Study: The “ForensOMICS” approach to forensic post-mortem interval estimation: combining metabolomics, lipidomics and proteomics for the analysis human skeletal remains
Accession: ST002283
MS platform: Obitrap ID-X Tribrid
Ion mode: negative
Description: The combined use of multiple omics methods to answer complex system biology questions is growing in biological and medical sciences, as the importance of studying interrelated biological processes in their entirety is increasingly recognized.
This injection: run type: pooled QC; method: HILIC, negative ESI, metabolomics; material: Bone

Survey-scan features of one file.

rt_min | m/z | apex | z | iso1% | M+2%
1.69 | 381.263 | 1.0e5 | - | - | -
1.69 | 470.223 | 1.0e5 | - | - | -
1.69 | 467.173 | 1.0e5 | - | - | -
1.69 | 355.161 | 9.9e4 | - | - | -
1.69 | 437.215 | 9.6e4 | - | - | -
1.69 | 679.340 | 8.6e4 | - | - | -
1.69 | 655.440 | 8.4e4 | - | - | -
1.69 | 483.256 | 8.2e4 | - | - | -
1.69 | 468.207 | 8.0e4 | - | - | -
1.69 | 414.198 | 7.9e4 | - | - | -
1.69 | 438.197 | 7.8e4 | - | - | -
1.69 | 651.345 | 7.8e4 | - | - | -
1.69 | 451.228 | 7.7e4 | - | - | -
1.69 | 565.259 | 7.5e4 | - | - | -
1.69 | 541.297 | 7.4e4 | - | - | -
1.69 | 412.133 | 7.2e4 | - | - | -
1.69 | 436.217 | 7.0e4 | - | - | -
1.69 | 381.175 | 6.8e4 | - | - | -
1.69 | 355.210 | 6.3e4 | - | - | -
1.69 | 500.233 | 6.3e4 | - | - | -
1.69 | 622.354 | 6.2e4 | - | - | -
1.69 | 383.205 | 6.1e4 | - | - | -
1.69 | 543.276 | 6.1e4 | - | - | -
1.69 | 365.195 | 6.0e4 | - | - | -
1.69 | 391.211 | 5.8e4 | - | - | -
1.69 | 385.170 | 5.8e4 | - | - | -
1.69 | 653.326 | 5.7e4 | - | - | -
1.69 | 366.176 | 5.4e4 | - | - | -
1.69 | 494.185 | 5.4e4 | - | - | -
1.69 | 597.284 | 5.3e4 | - | - | -
1.69 | 466.352 | 5.3e4 | - | - | -
1.69 | 406.184 | 4.8e4 | - | - | -
1.70 | 483.331 | 2.2e5 | - | - | -
1.70 | 357.263 | 1.6e5 | - | - | -
1.70 | 379.247 | 1.3e5 | - | - | -
1.70 | 469.240 | 1.2e5 | - | - | -
1.70 | 657.455 | 1.1e5 | - | - | -
1.70 | 375.217 | 1.1e5 | - | - | -
1.70 | 497.235 | 1.0e5 | - | - | -
1.70 | 428.213 | 9.7e4 | - | - | -
1.70 | 518.989 | 8.9e4 | - | - | -
1.70 | 566.292 | 8.4e4 | - | - | -
1.70 | 357.208 | 8.2e4 | - | - | -
1.70 | 529.261 | 7.3e4 | - | - | -
1.70 | 408.186 | 6.2e4 | - | - | -
1.70 | 448.197 | 5.4e4 | - | - | -
1.70 | 356.143 | 5.2e4 | - | - | -
1.70 | 495.331 | 5.1e4 | - | - | -
1.71 | 476.977 | 2.5e5 | - | - | -
1.71 | 380.975 | 1.4e5 | - | - | -
1.71 | 384.137 | 1.1e5 | - | - | -
1.71 | 441.195 | 1.1e5 | - | - | -
1.71 | 454.228 | 1.0e5 | - | - | -
1.71 | 440.213 | 9.0e4 | - | - | -
1.71 | 539.281 | 8.6e4 | - | - | -
1.71 | 400.218 | 8.1e4 | - | - | -
1.71 | 399.186 | 8.1e4 | - | - | -
1.71 | 468.968 | 7.5e4 | - | - | -
1.71 | 424.964 | 7.2e4 | - | - | -
1.71 | 499.251 | 6.4e4 | - | - | -
1.71 | 354.263 | 6.1e4 | - | - | -
1.71 | 553.296 | 6.0e4 | - | - | -
1.72 | 534.982 | 2.6e5 | - | - | -
1.72 | 361.237 | 2.3e5 | - | - | -
1.72 | 354.232 | 1.9e5 | - | - | -
1.72 | 519.276 | 1.5e5 | - | - | -
1.72 | 359.221 | 1.5e5 | - | - | -
1.72 | 562.954 | 1.4e5 | - | - | -
1.72 | 392.974 | 1.3e5 | - | - | -
1.72 | 442.228 | 1.2e5 | - | - | -
1.72 | 362.240 | 1.0e5 | - | - | -
1.72 | 521.270 | 9.7e4 | - | - | -
1.72 | 494.969 | 8.8e4 | - | - | -
1.72 | 652.329 | 8.6e4 | - | - | -
1.72 | 368.192 | 8.5e4 | - | - | -
1.72 | 522.982 | 8.3e4 | - | - | -
1.72 | 469.221 | 8.2e4 | - | - | -
1.72 | 488.181 | 8.2e4 | - | - | -
1.72 | 584.302 | 7.6e4 | - | - | -
1.72 | 506.987 | 7.2e4 | - | - | -
1.72 | 583.001 | 7.0e4 | - | - | -
1.72 | 498.254 | 6.7e4 | - | - | -
1.72 | 387.187 | 6.5e4 | - | - | -
1.72 | 456.971 | 6.1e4 | - | - | -
1.72 | 549.265 | 5.9e4 | - | - | -
1.72 | 377.159 | 5.8e4 | - | - | -
1.72 | 452.231 | 5.7e4 | - | - | -
1.72 | 353.213 | 5.6e4 | - | - | -
1.72 | 457.189 | 5.1e4 | - | - | -
1.72 | 398.290 | 4.9e4 | - | - | -
1.72 | 394.207 | 4.9e4 | - | - | -
1.72 | 424.234 | 4.7e4 | - | - | -
1.73 | 664.062 | 2.1e5 | 1 | 41 | -
1.73 | 639.445 | 1.5e5 | 1 | 30 | -
1.73 | 424.218 | 1.3e5 | - | - | -
1.73 | 398.202 | 1.3e5 | - | - | -
1.73 | 803.067 | 1.3e5 | 1 | 56 | -
1.73 | 523.286 | 8.5e4 | - | - | -
1.73 | 619.418 | 8.0e4 | - | - | -
1.73 | 456.244 | 7.9e4 | - | - | -
1.73 | 396.223 | 7.8e4 | - | - | -
1.73 | 450.233 | 7.6e4 | - | - | -
1.73 | 535.019 | 7.4e4 | - | - | -
1.73 | 430.228 | 7.4e4 | - | - | -
1.73 | 399.273 | 7.0e4 | - | - | -
1.73 | 486.255 | 6.9e4 | - | - | -
1.73 | 438.233 | 6.5e4 | - | - | -
1.73 | 569.291 | 6.5e4 | - | - | -
1.73 | 453.227 | 6.2e4 | - | - | -
1.73 | 484.334 | 5.9e4 | - | - | -
1.73 | 489.321 | 5.7e4 | - | - | -
1.73 | 401.252 | 5.6e4 | - | - | -
1.73 | 376.182 | 5.2e4 | - | - | -
1.73 | 468.225 | 5.2e4 | - | - | -
1.73 | 448.217 | 5.1e4 | - | - | -
1.73 | 366.086 | 4.9e4 | - | - | -
1.74 | 357.244 | 2.0e5 | 1 | 18 | -
1.74 | 369.176 | 9.3e4 | - | - | -
1.74 | 518.280 | 8.5e4 | - | - | -
1.74 | 397.275 | 8.2e4 | - | - | -
1.74 | 649.446 | 5.8e4 | - | - | -
1.74 | 466.228 | 5.3e4 | - | - | -
1.74 | 555.313 | 4.9e4 | - | - | -
1.75 | 506.288 | 2.3e5 | 1 | 20 | -
1.75 | 475.270 | 1.7e5 | 1 | 32 | -
1.75 | 536.299 | 1.5e5 | 1 | 52 | -
1.75 | 522.283 | 1.3e5 | - | - | -
1.75 | 426.233 | 1.3e5 | - | - | -
1.75 | 669.062 | 1.2e5 | - | - | -
1.75 | 359.191 | 1.0e5 | - | - | -
1.75 | 412.218 | 9.9e4 | - | - | -
1.75 | 383.191 | 9.7e4 | - | - | -
1.75 | 353.181 | 9.6e4 | - | - | -
1.75 | 453.245 | 9.5e4 | - | - | -
1.75 | 534.282 | 9.3e4 | - | - | -
1.75 | 468.244 | 9.3e4 | - | - | -
1.75 | 593.356 | 9.0e4 | - | - | -
1.75 | 509.271 | 8.3e4 | - | - | -
1.75 | 474.272 | 7.9e4 | - | - | -
1.75 | 375.165 | 7.9e4 | - | - | -
1.75 | 594.322 | 7.8e4 | - | - | -
1.75 | 607.337 | 7.6e4 | - | - | -
1.75 | 523.251 | 7.5e4 | - | - | -
1.75 | 621.351 | 6.9e4 | - | - | -
1.75 | 452.249 | 6.7e4 | - | - | -
1.75 | 384.186 | 6.6e4 | - | - | -
1.75 | 550.314 | 6.5e4 | - | - | -
1.75 | 593.320 | 6.4e4 | - | - | -
1.75 | 412.255 | 6.0e4 | - | - | -
1.75 | 370.171 | 5.9e4 | - | - | -
1.75 | 458.223 | 5.5e4 | - | - | -
1.75 | 717.482 | 5.4e4 | - | - | -
1.75 | 519.255 | 5.3e4 | - | - | -
1.75 | 416.213 | 5.3e4 | - | - | -
1.75 | 367.083 | 5.2e4 | - | - | -
1.75 | 428.250 | 5.1e4 | - | - | -
1.75 | 397.207 | 4.9e4 | - | - | -
1.75 | 591.338 | 4.9e4 | - | - | -
1.76 | 511.287 | 9.4e4 | - | - | -
1.76 | 520.304 | 9.2e4 | - | - | -
1.76 | 525.302 | 9.2e4 | - | - | -
1.76 | 420.282 | 8.9e4 | - | - | -
1.76 | 470.260 | 8.6e4 | - | - | -
1.76 | 357.176 | 8.3e4 | - | - | -
1.76 | 579.341 | 8.3e4 | - | - | -
1.76 | 472.239 | 7.9e4 | - | - | -
1.76 | 398.239 | 7.8e4 | - | - | -
1.76 | 395.191 | 6.3e4 | - | - | -
1.76 | 564.329 | 6.3e4 | - | - | -
1.76 | 579.307 | 6.2e4 | - | - | -
1.76 | 458.260 | 6.0e4 | - | - | -
1.76 | 508.304 | 5.8e4 | - | - | -
1.76 | 472.276 | 5.6e4 | - | - | -
1.76 | 414.234 | 5.2e4 | - | - | -
1.76 | 444.209 | 5.1e4 | - | - | -
1.76 | 368.229 | 5.0e4 | - | - | -
1.77 | 373.207 | 1.0e5 | - | - | -
1.77 | 371.192 | 1.0e5 | - | - | -
1.77 | 422.280 | 7.5e4 | - | - | -
1.77 | 367.197 | 7.4e4 | - | - | -
1.77 | 452.213 | 7.1e4 | - | - | -
1.77 | 568.306 | 7.0e4 | - | - | -
1.77 | 385.207 | 6.7e4 | - | - | -
1.77 | 399.236 | 6.5e4 | - | - | -
1.77 | 426.320 | 6.4e4 | - | - | -
1.77 | 514.891 | 5.8e4 | - | - | -
1.77 | 356.279 | 5.7e4 | - | - | -
1.77 | 551.317 | 5.6e4 | - | - | -
1.77 | 381.212 | 5.5e4 | - | - | -
1.77 | 356.247 | 5.0e4 | - | - | -
1.77 | 413.201 | 5.0e4 | - | - | -
1.77 | 430.264 | 4.9e4 | - | - | -
1.78 | 724.869 | 1.3e5 | - | - | -
1.78 | 621.434 | 1.3e5 | - | - | -
1.78 | 961.201 | 1.0e5 | - | - | -
1.78 | 973.072 | 9.6e4 | 1 | 69 | -
1.78 | 383.226 | 8.8e4 | - | - | -
1.78 | 736.135 | 7.8e4 | - | - | -
1.78 | 454.265 | 7.6e4 | - | - | -
1.78 | 401.238 | 7.3e4 | - | - | -
1.78 | 382.243 | 7.3e4 | - | - | -
1.78 | 384.224 | 6.3e4 | - | - | -
1.78 | 442.265 | 6.1e4 | - | - | -
1.78 | 550.349 | 5.7e4 | - | - | -
1.78 | 459.006 | 4.7e4 | - | - | -
1.79 | 399.222 | 7.6e4 | - | - | -
1.79 | 792.856 | 7.5e4 | - | - | -
1.79 | 374.253 | 6.6e4 | - | - | -
1.79 | 527.318 | 5.7e4 | - | - | -
1.79 | 446.159 | 5.4e4 | - | - | -
1.79 | 429.233 | 5.0e4 | - | - | -
1.80 | 656.882 | 2.6e5 | - | - | -
1.80 | 377.193 | 8.8e4 | - | - | -
1.80 | 469.108 | 8.8e4 | - | - | -
1.80 | 439.266 | 8.0e4 | - | - | -
1.80 | 443.249 | 7.9e4 | - | - | -
1.80 | 552.362 | 7.5e4 | - | - | -
1.80 | 559.021 | 7.2e4 | - | - | -
1.80 | 635.401 | 6.6e4 | - | - | -
1.80 | 533.199 | 6.4e4 | - | - | -
1.80 | 537.095 | 6.3e4 | - | - | -
1.80 | 446.904 | 6.3e4 | - | - | -
1.80 | 536.367 | 6.3e4 | - | - | -
1.80 | 444.244 | 6.2e4 | - | - | -
1.80 | 975.216 | 5.9e4 | - | - | -
1.80 | 569.100 | 5.2e4 | - | - | -
1.80 | 459.258 | 5.0e4 | - | - | -
1.80 | 413.239 | 4.9e4 | - | - | -
1.81 | 365.139 | 2.6e5 | 1 | 25 | -
1.81 | 672.856 | 2.3e5 | - | - | -
1.81 | 741.054 | 1.9e5 | 1 | 51 | -
1.81 | 740.844 | 1.4e5 | - | - | -
1.81 | 579.424 | 1.1e5 | - | - | -
1.81 | 444.280 | 9.7e4 | - | - | -
1.81 | 610.356 | 8.8e4 | - | - | -
1.81 | 415.254 | 8.7e4 | - | - | -
1.81 | 369.263 | 8.2e4 | - | - | -
1.81 | 808.830 | 7.9e4 | - | - | -
1.81 | 669.381 | 7.6e4 | - | - | -
1.81 | 513.267 | 7.0e4 | - | - | -
1.81 | 580.395 | 6.5e4 | - | - | -
1.81 | 719.089 | 6.3e4 | - | - | -
1.81 | 382.207 | 6.2e4 | - | - | -
1.81 | 493.276 | 5.9e4 | - | - | -
1.81 | 401.202 | 5.8e4 | - | - | -
1.81 | 410.289 | 4.9e4 | - | - | -
1.81 | 500.270 | 4.9e4 | - | - | -
1.82 | 433.126 | 1.3e5 | - | - | -
1.82 | 401.121 | 1.1e5 | - | - | -
1.82 | 405.186 | 1.1e5 | - | - | -
1.82 | 651.158 | 9.9e4 | - | - | -
1.82 | 431.030 | 9.3e4 | - | - | -
1.82 | 378.917 | 8.9e4 | - | - | -
1.82 | 463.116 | 8.0e4 | - | - | -
1.82 | 369.249 | 7.9e4 | - | - | -
1.82 | 501.113 | 7.4e4 | - | - | -
1.82 | 410.239 | 6.6e4 | - | - | -
1.82 | 407.202 | 5.4e4 | - | - | -
1.83 | 515.129 | 2.4e5 | - | - | -
1.83 | 649.378 | 2.4e5 | 1 | 44 | -
1.83 | 583.116 | 1.3e5 | - | - | -
1.83 | 688.830 | 1.1e5 | - | - | -
1.83 | 499.373 | 8.9e4 | - | - | -
1.83 | 645.433 | 8.7e4 | - | - | -
1.83 | 500.307 | 8.5e4 | - | - | -
1.83 | 415.137 | 8.0e4 | - | - | -
1.83 | 651.104 | 7.9e4 | - | - | -
1.83 | 551.356 | 7.8e4 | - | - | -
1.83 | 599.090 | 7.5e4 | - | - | -
1.83 | 605.388 | 7.5e4 | - | - | -
1.83 | 667.131 | 7.4e4 | - | - | -
1.83 | 427.304 | 7.4e4 | - | - | -
1.83 | 563.429 | 7.4e4 | - | - | -
1.83 | 589.413 | 6.8e4 | - | - | -
1.83 | 413.158 | 6.6e4 | - | - | -
1.83 | 507.256 | 5.8e4 | - | - | -
1.83 | 388.218 | 5.8e4 | - | - | -
1.83 | 1007.222 | 5.2e4 | - | - | -
1.83 | 473.172 | 5.0e4 | - | - | -
1.84 | 635.162 | 1.7e5 | - | - | -
1.84 | 552.856 | 1.6e5 | - | - | -
1.84 | 440.996 | 1.5e5 | - | - | -
1.84 | 583.170 | 1.4e5 | - | - | -
1.84 | 620.843 | 1.3e5 | - | - | -
1.84 | 421.181 | 1.2e5 | - | - | -
1.84 | 703.149 | 1.1e5 | - | - | -
1.84 | 463.325 | 1.0e5 | - | - | -
1.84 | 463.169 | 1.0e5 | - | - | -
1.84 | 839.123 | 9.5e4 | - | - | -
1.84 | 487.001 | 8.9e4 | - | - | -
1.84 | 416.881 | 8.7e4 | - | - | -
1.84 | 629.383 | 8.7e4 | - | - | -
1.84 | 380.191 | 8.2e4 | - | - | -
1.84 | 367.229 | 7.4e4 | - | - | -
1.84 | 541.160 | 7.3e4 | - | - | -
1.84 | 467.262 | 6.4e4 | - | - | -
1.84 | 387.260 | 6.0e4 | - | - | -
1.84 | 567.350 | 5.7e4 | - | - | -
1.84 | 391.036 | 5.5e4 | - | - | -
1.84 | 552.311 | 5.5e4 | - | - | -
1.84 | 470.893 | 5.3e4 | - | - | -
1.84 | 609.381 | 5.0e4 | - | - | -
1.84 | 719.148 | 4.7e4 | - | - | -
1.85 | 515.183 | 2.3e5 | 1 | 27 | 36
1.85 | 447.175 | 1.8e5 | - | - | -
1.85 | 381.280 | 1.3e5 | - | - | -
1.85 | 377.002 | 1.3e5 | - | - | -
1.85 | 369.212 | 1.2e5 | - | - | -
1.85 | 397.243 | 1.2e5 | - | - | -
1.85 | 515.162 | 1.2e5 | - | - | -
1.85 | 651.136 | 1.1e5 | - | - | -
1.85 | 395.128 | 1.1e5 | - | - | -
1.85 | 771.137 | 1.0e5 | - | - | -
1.85 | 623.397 | 9.4e4 | - | - | -
1.85 | 597.132 | 9.1e4 | - | - | -
1.85 | 445.045 | 9.0e4 | - | - | -
1.85 | 529.302 | 8.6e4 | - | - | -
1.85 | 627.423 | 8.5e4 | - | - | -
1.85 | 653.174 | 8.4e4 | - | - | -
1.85 | 531.103 | 7.9e4 | - | - | -
1.85 | 601.160 | 7.6e4 | - | - | -
1.85 | 645.380 | 7.1e4 | - | - | -
1.85 | 427.252 | 7.0e4 | - | - | -
1.85 | 756.817 | 6.9e4 | - | - | -
1.85 | 624.404 | 6.8e4 | - | - | -
1.85 | 493.317 | 6.6e4 | - | - | -
1.85 | 409.294 | 6.5e4 | - | - | -
1.85 | 410.326 | 6.4e4 | - | - | -
1.85 | 489.167 | 6.1e4 | - | - | -
1.85 | 519.280 | 6.1e4 | - | - | -
1.85 | 538.882 | 6.0e4 | - | - | -
1.85 | 374.264 | 5.8e4 | - | - | -
1.85 | 407.220 | 5.7e4 | - | - | -
1.85 | 425.274 | 5.5e4 | - | - | -
1.85 | 434.989 | 5.2e4 | - | - | -
1.85 | 429.247 | 5.1e4 | - | - | -
1.85 | 532.196 | 4.8e4 | - | - | -
1.86 | 461.157 | 2.1e5 | 1 | 37 | -
1.86 | 567.175 | 2.1e5 | 1 | 28 | -
1.86 | 670.412 | 2.0e5 | 1 | 48 | -
1.86 | 383.240 | 1.9e5 | 1 | 28 | -
1.86 | 429.185 | 1.8e5 | 1 | 28 | -
1.86 | 363.233 | 1.6e5 | - | - | -
1.86 | 484.868 | 1.6e5 | - | - | -
1.86 | 423.007 | 1.6e5 | - | - | -
1.86 | 529.144 | 1.5e5 | - | - | -
1.86 | 585.186 | 1.4e5 | - | - | -
1.86 | 358.991 | 1.2e5 | - | - | -
1.86 | 383.228 | 9.6e4 | - | - | -
1.86 | 553.264 | 9.6e4 | - | - | -
1.86 | 625.411 | 9.2e4 | - | - | -
1.86 | 539.356 | 7.7e4 | - | - | -
1.86 | 405.264 | 7.4e4 | - | - | -
1.86 | 472.311 | 7.4e4 | - | - | -
1.86 | 395.228 | 7.4e4 | - | - | -
1.86 | 434.010 | 7.1e4 | - | - | -
1.86 | 443.285 | 6.8e4 | - | - | -
1.86 | 697.422 | 6.2e4 | - | - | -
1.86 | 573.417 | 6.2e4 | - | - | -
1.86 | 470.296 | 5.8e4 | - | - | -
1.86 | 549.200 | 5.3e4 | - | - | -
1.87 | 517.199 | 2.6e5 | - | - | -
1.87 | 533.172 | 1.5e5 | - | - | -
1.87 | 387.214 | 1.3e5 | - | - | -
1.87 | 395.182 | 1.2e5 | - | - | -
1.87 | 592.275 | 1.1e5 | - | - | -
1.87 | 465.185 | 1.1e5 | - | - | -
1.87 | 719.123 | 1.0e5 | - | - | -
1.87 | 565.333 | 8.6e4 | - | - | -
1.87 | 599.144 | 8.6e4 | - | - | -
1.87 | 607.403 | 8.6e4 | - | - | -
1.87 | 437.059 | 8.0e4 | - | - | -
1.87 | 535.363 | 8.0e4 | - | - | -
1.87 | 473.274 | 7.9e4 | - | - | -
1.87 | 383.295 | 7.4e4 | - | - | -
1.87 | 546.270 | 7.0e4 | - | - | -
1.87 | 376.249 | 6.7e4 | - | - | -
1.87 | 622.438 | 6.3e4 | - | - | -
1.87 | 417.218 | 6.1e4 | - | - | -
1.87 | 669.148 | 5.7e4 | - | - | -
1.87 | 463.056 | 5.5e4 | - | - | -
1.87 | 611.396 | 5.0e4 | - | - | -
1.87 | 591.429 | 5.0e4 | - | - | -
1.87 | 482.296 | 4.9e4 | - | - | -
1.88 | 501.204 | 1.8e5 | - | - | -
1.88 | 531.157 | 9.6e4 | - | - | -
1.88 | 565.445 | 9.4e4 | - | - | -
1.88 | 681.430 | 7.9e4 | - | - | -
1.88 | 415.290 | 6.0e4 | - | - | -
1.88 | 737.135 | 6.0e4 | - | - | -
1.88 | 580.428 | 6.0e4 | - | - | -
1.88 | 395.278 | 5.7e4 | - | - | -
1.88 | 448.178 | 5.6e4 | - | - | -
1.88 | 360.988 | 5.3e4 | - | - | -
1.89 | 583.148 | 1.2e5 | - | - | -
1.89 | 603.425 | 1.1e5 | 1 | 36 | -
1.89 | 569.191 | 1.1e5 | - | - | -
1.89 | 637.178 | 9.2e4 | - | - | -
1.89 | 583.455 | 9.0e4 | - | - | -
1.89 | 635.469 | 8.7e4 | - | - | -
